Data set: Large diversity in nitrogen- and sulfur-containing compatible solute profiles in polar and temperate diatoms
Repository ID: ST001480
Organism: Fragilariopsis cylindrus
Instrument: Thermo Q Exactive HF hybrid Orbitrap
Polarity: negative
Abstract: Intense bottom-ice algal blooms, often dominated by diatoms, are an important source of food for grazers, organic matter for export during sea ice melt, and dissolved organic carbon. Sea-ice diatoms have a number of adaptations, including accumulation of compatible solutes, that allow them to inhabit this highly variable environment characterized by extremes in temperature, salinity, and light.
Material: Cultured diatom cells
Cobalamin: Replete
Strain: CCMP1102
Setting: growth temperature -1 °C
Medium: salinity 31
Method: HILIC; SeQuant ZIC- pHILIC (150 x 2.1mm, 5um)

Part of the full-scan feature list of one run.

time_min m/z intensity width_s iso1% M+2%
12.90 189.078 3.1e5 37 - -
12.90 97.040 2.2e5 10 - -
12.90 198.078 2.0e5 18 - -
12.90 132.983 2.0e5 19 - -
12.90 172.062 1.8e5 9 - -
12.90 137.035 1.5e5 13 - -
12.90 171.011 1.3e5 21 - -
12.90 172.976 1.2e5 11 - -
12.90 89.023 9.2e4 14 - -
12.93 61.009 1.8e5 25 - -
12.95 137.940 1.3e5 9 - -
12.95 80.011 1.2e5 6 - -
12.95 115.039 1.1e5 15 - -
12.95 157.012 8.7e4 8 - -
12.98 415.146 3.6e5 12 - -
12.98 61.027 3.1e5 11 - -
12.98 665.215 2.8e5 23 - -
12.98 154.947 2.4e5 11 - -
12.98 112.998 1.2e5 4 - -
13.00 61.017 4.9e5 18 - -
13.00 157.051 3.3e5 6 - -
13.00 241.012 2.3e5 9 - -
13.00 173.083 9.2e4 5 - -
13.01 565.048 2.4e5 9 - -
13.01 60.975 1.5e5 10 - -
13.03 61.002 5.1e5 4 - -
13.03 194.905 3.0e5 25 - -
13.03 289.033 2.0e5 22 - -
13.06 179.056 3.3e5 9 - -
13.06 339.904 1.5e5 30 - -
13.08 60.983 7.3e5 11 - -
13.08 176.932 1.3e5 7 - -
13.09 274.141 2.1e5 13 - -
13.11 82.029 5.8e5 20 - -
13.11 66.009 3.9e5 15 - -
13.11 60.957 2.6e5 13 - -
13.11 99.019 2.0e5 16 - -
13.11 111.019 1.7e5 17 - -
13.12 146.045 4.2e5 4 - -
13.14 137.035 1.5e5 18 - -
13.15 60.978 3.5e5 11 - -
13.17 261.129 2.0e5 16 - -
13.18 120.056 6.2e5 7 - -
13.18 148.051 5.1e5 16 - -
13.18 157.051 4.6e5 8 - -
13.18 171.067 4.3e5 16 - -
13.18 123.055 4.1e5 16 - -
13.18 134.035 3.9e5 11 - -
13.18 61.027 3.7e5 17 - -
13.18 177.078 2.7e5 18 - -
13.18 144.056 2.4e5 38 - -
13.18 323.145 1.7e5 13 - -
13.18 161.046 1.5e5 14 - -
13.18 129.018 1.5e5 15 - -
13.18 190.073 1.4e5 11 - -
13.18 118.997 1.0e5 16 - -
13.20 136.051 4.7e5 15 - -
13.20 130.040 4.4e5 15 - -
13.20 175.062 3.9e5 7 - -
13.20 107.024 3.1e5 17 - -
13.20 186.078 2.8e5 9 - -
13.20 147.067 2.6e5 18 - -
13.20 149.046 2.2e5 18 - -
13.20 121.040 1.9e5 16 - -
13.20 173.083 1.4e5 15 - -
13.21 149.008 5.4e5 15 - -
13.21 191.019 2.1e5 15 - -
13.21 87.019 1.2e5 9 - -
13.23 68.013 6.5e5 12 - -
13.23 399.131 6.4e5 11 - -
13.23 81.045 4.7e5 14 - -
13.23 159.067 4.2e5 17 - -
13.23 111.055 3.9e5 12 - -
13.23 497.098 3.1e5 11 - -
13.23 138.066 3.0e5 16 - -
13.23 108.019 3.0e5 15 - -
13.23 166.061 1.6e5 8 - -
13.23 125.035 1.6e5 16 - -
13.23 134.071 1.5e5 14 - -
13.23 198.078 1.5e5 19 - -
13.23 116.024 1.5e5 11 - -
13.23 108.056 1.4e5 11 - -
13.23 536.114 1.4e5 4 - -
13.23 97.040 1.3e5 15 - -
13.23 146.035 1.3e5 7 - -
13.24 281.123 2.1e5 14 - -
13.24 60.973 1.9e5 12 - -
13.24 88.003 1.0e5 14 - -
13.26 260.138 2.3e5 25 - -
13.28 214.081 2.3e5 19 - -
13.28 519.290 2.3e5 10 - -
13.28 561.311 1.9e5 10 - -
13.28 88.039 1.5e5 19 - -
13.28 241.130 1.4e5 8 - -
13.29 105.045 6.5e5 20 - -
13.29 61.002 5.8e5 7 - -
13.29 121.051 5.5e5 20 - -
13.29 131.035 5.4e5 6 - -
13.29 189.078 2.5e5 23 - -
13.29 202.073 1.4e5 8 - -
13.29 73.028 1.4e5 11 - -
13.29 89.023 1.1e5 7 - -
13.31 60.967 5.9e5 9 - -
13.31 60.979 2.9e5 25 - -
13.31 197.140 1.6e5 11 - -
13.31 281.110 9.7e4 9 - -
13.32 90.009 2.1e5 17 - -
13.32 215.151 1.7e5 11 - -
13.32 119.024 1.3e5 13 - -
13.32 89.013 1.1e5 12 - -
13.34 61.017 4.3e5 8 - -
13.34 232.130 4.1e5 14 - -
13.34 379.091 1.3e5 7 - -
13.34 139.973 1.3e5 6 - -
13.34 103.998 1.1e5 12 - -
13.35 60.869 5.3e5 16 - -
13.35 142.972 4.6e5 9 - -
13.35 97.979 2.7e5 11 - -
13.35 76.990 1.0e5 9 - -
13.37 142.981 1.5e5 6 - -
13.38 521.273 2.9e5 11 - -
13.38 288.168 2.5e5 7 - -
13.38 112.998 1.3e5 19 - -
13.40 138.970 2.7e5 11 - -
13.40 426.023 1.2e5 6 - -
13.41 238.945 3.1e5 5 - -
13.41 362.051 2.4e5 7 - -
13.41 367.036 2.3e5 10 - -
13.41 117.018 1.8e5 14 - -
13.41 563.295 1.8e5 6 - -
13.43 61.115 4.7e5 4 - -
13.43 61.005 3.0e5 14 - -
13.44 60.979 3.4e5 9 - -
13.46 356.990 3.8e5 21 - -
13.46 60.957 2.8e5 11 - -
13.46 196.885 1.4e5 5 - -
13.49 152.917 5.4e5 26 - -
13.54 96.984 3.5e5 14 - -
13.54 61.004 3.1e5 25 - -
13.55 198.918 5.5e5 14 - -
13.55 227.430 4.1e5 22 - -
13.57 227.434 5.3e5 18 - -
13.57 232.874 3.8e5 21 - -
13.57 198.927 3.5e5 14 - -
13.58 60.947 4.1e5 33 - -
13.58 61.036 3.7e5 31 - -
13.58 60.957 3.6e5 79 - -
13.58 178.912 3.0e5 9 - -
13.60 100.959 6.1e5 15 - -
13.60 81.952 5.0e5 17 - -
13.60 213.073 3.6e5 34 - -
13.61 218.905 4.2e5 19 - -
13.61 95.951 4.0e5 18 - -
13.64 236.884 4.3e5 22 - -
13.66 60.979 2.9e5 14 - -
13.69 82.029 6.9e5 9 - -
13.69 81.045 5.8e5 9 - -
13.69 132.029 5.0e5 20 - -
13.69 148.051 4.0e5 7 - -
13.72 61.017 6.1e5 6 - -
13.72 95.975 2.6e5 7 - -
13.75 96.713 3.9e5 5 - -
13.75 254.894 3.0e5 12 - -
13.75 137.940 2.7e5 11 - -
13.78 336.859 1.4e5 18 - -
13.80 96.977 3.7e5 14 - -
13.80 249.970 1.7e5 125 - -
13.82 134.035 7.2e5 4 - -
13.82 163.062 7.2e5 4 - -
13.82 82.040 6.8e5 4 - -
13.82 120.056 6.4e5 4 - -
13.82 148.051 6.0e5 3 - -
13.82 130.040 5.7e5 4 - -
13.82 66.009 5.6e5 8 - -
13.82 157.051 5.2e5 4 - -
13.82 150.066 5.2e5 4 - -
13.82 118.040 4.7e5 7 - -
13.82 133.051 4.5e5 5 - -
13.82 111.055 4.3e5 3 - -
13.82 108.019 4.1e5 3 - -
13.82 110.035 4.0e5 4 - -
13.82 175.062 3.6e5 4 - -
13.82 162.067 3.5e5 5 - -
13.82 177.078 3.3e5 8 - -
13.82 138.066 2.8e5 10 - -
13.82 114.019 2.7e5 6 - -
13.82 99.019 2.6e5 18 - -
13.82 125.035 2.5e5 16 - -
13.82 189.078 2.3e5 6 - -
13.82 60.973 1.8e5 5 - -
13.83 60.957 2.5e5 8 - -
13.83 434.814 2.0e5 11 - -
13.83 138.937 1.7e5 10 - -
13.85 220.939 2.2e5 4 - -
13.85 196.885 1.8e5 13 - -
13.85 218.905 1.4e5 4 - -
13.88 63.999 1.3e5 7 - -
13.88 95.979 1.3e5 14 - -
13.89 306.998 1.8e5 5 - -
13.92 133.013 3.0e5 39 - -
